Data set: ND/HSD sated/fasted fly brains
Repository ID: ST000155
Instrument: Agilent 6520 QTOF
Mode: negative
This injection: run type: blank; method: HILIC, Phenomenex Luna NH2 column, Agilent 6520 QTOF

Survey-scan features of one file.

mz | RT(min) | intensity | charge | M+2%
500.837 | 34.63 | 8.9e2 | - | -
272.881 | 34.63 | 7.0e2 | - | -
260.917 | 34.63 | 5.7e2 | - | -
261.057 | 34.65 | 5.7e2 | - | -
866.006 | 34.65 | 5.6e2 | - | -
439.880 | 34.68 | 7.4e2 | - | -
1031.980 | 34.72 | 8.2e2 | - | -
519.849 | 34.72 | 7.7e2 | - | -
417.071 | 34.73 | 5.8e2 | - | -
174.060 | 34.75 | 6.9e2 | - | -
150.937 | 34.78 | 7.0e2 | - | -
312.985 | 34.78 | 5.9e2 | - | -
293.889 | 34.82 | 8.8e2 | - | -
214.913 | 34.82 | 8.6e2 | - | -
194.903 | 34.82 | 7.3e2 | - | -
1042.042 | 34.82 | 6.9e2 | - | -
173.076 | 34.82 | 6.3e2 | - | -
345.009 | 34.83 | 6.1e2 | - | -
727.992 | 34.83 | 5.8e2 | - | -
605.993 | 34.83 | 5.7e2 | - | -
192.903 | 34.85 | 1.3e3 | - | -
234.923 | 34.85 | 1.2e3 | - | -
435.085 | 34.85 | 1.2e3 | - | -
98.952 | 34.85 | 7.6e2 | - | -
430.835 | 34.85 | 6.4e2 | - | -
171.139 | 34.87 | 1.1e3 | - | -
271.082 | 34.87 | 6.6e2 | - | -
500.840 | 34.88 | 8.2e2 | - | -
881.033 | 34.88 | 6.1e2 | - | -
455.833 | 34.88 | 5.8e2 | - | -
257.926 | 34.90 | 9.2e2 | - | -
233.047 | 34.92 | 1.1e3 | - | -
259.922 | 34.92 | 7.7e2 | - | -
261.059 | 34.92 | 7.5e2 | - | -
209.075 | 34.95 | 6.7e2 | - | -
358.884 | 34.95 | 6.4e2 | - | -
193.060 | 34.97 | 1.2e3 | - | -
214.918 | 34.97 | 8.2e2 | - | -
314.909 | 34.97 | 5.5e2 | - | -
143.112 | 34.98 | 9.8e2 | - | -
500.843 | 34.98 | 9.5e2 | - | -
477.841 | 34.98 | 6.7e2 | - | -
294.889 | 34.98 | 6.7e2 | - | -
114.932 | 34.98 | 6.2e2 | - | -
415.877 | 35.00 | 6.6e2 | - | -
519.850 | 35.00 | 6.0e2 | - | -
274.889 | 35.02 | 1.1e3 | - | -
59.020 | 35.02 | 8.3e2 | - | -
330.923 | 35.02 | 6.6e2 | - | -
638.783 | 35.02 | 6.0e2 | - | -
656.793 | 35.02 | 5.8e2 | - | -
119.031 | 35.03 | 1.3e3 | - | -
257.932 | 35.03 | 8.9e2 | - | -
318.893 | 35.03 | 8.7e2 | - | -
199.175 | 35.03 | 6.2e2 | - | -
374.856 | 35.03 | 6.0e2 | - | -
260.923 | 35.03 | 5.7e2 | - | -
579.816 | 35.05 | 6.8e2 | - | -
272.886 | 35.05 | 6.3e2 | - | -
132.943 | 35.07 | 1.2e3 | - | -
499.844 | 35.07 | 5.4e2 | - | -
293.896 | 35.10 | 1.1e3 | - | -
270.885 | 35.12 | 1.3e3 | - | -
380.907 | 35.13 | 9.0e2 | - | -
412.823 | 35.15 | 1.2e3 | - | -
358.878 | 35.15 | 6.5e2 | - | -
577.818 | 35.15 | 5.9e2 | - | -
253.019 | 35.17 | 1.1e3 | - | -
194.937 | 35.18 | 1.1e3 | - | -
143.109 | 35.18 | 1.0e3 | - | -
435.085 | 35.18 | 9.5e2 | - | -
259.919 | 35.18 | 8.8e2 | - | -
254.906 | 35.18 | 8.5e2 | - | -
209.071 | 35.18 | 8.5e2 | - | -
294.891 | 35.18 | 6.3e2 | - | -
114.925 | 35.20 | 7.1e2 | - | -
536.805 | 35.20 | 6.6e2 | - | -
121.029 | 35.20 | 6.1e2 | - | -
129.092 | 35.20 | 5.5e2 | - | -
214.914 | 35.22 | 8.4e2 | - | -
196.901 | 35.22 | 7.4e2 | - | -
691.982 | 35.22 | 7.2e2 | - | -
330.915 | 35.22 | 7.0e2 | - | -
312.981 | 35.22 | 6.1e2 | - | -
430.834 | 35.22 | 5.6e2 | - | -
439.873 | 35.22 | 5.5e2 | - | -
1034.993 | 35.23 | 9.0e2 | - | -
314.902 | 35.23 | 7.0e2 | - | -
272.880 | 35.25 | 8.4e2 | - | -
958.977 | 35.25 | 7.1e2 | - | -
194.902 | 35.27 | 5.6e2 | - | -
209.066 | 35.28 | 8.1e2 | - | -
691.974 | 35.30 | 1.1e3 | - | -
517.851 | 35.30 | 8.3e2 | - | -
535.808 | 35.30 | 8.1e2 | - | -
364.890 | 35.30 | 5.7e2 | - | -
209.071 | 35.32 | 7.5e2 | - | -
984.000 | 35.33 | 1.2e3 | - | -
150.935 | 35.35 | 6.3e2 | - | -
287.913 | 35.37 | 7.0e2 | - | -
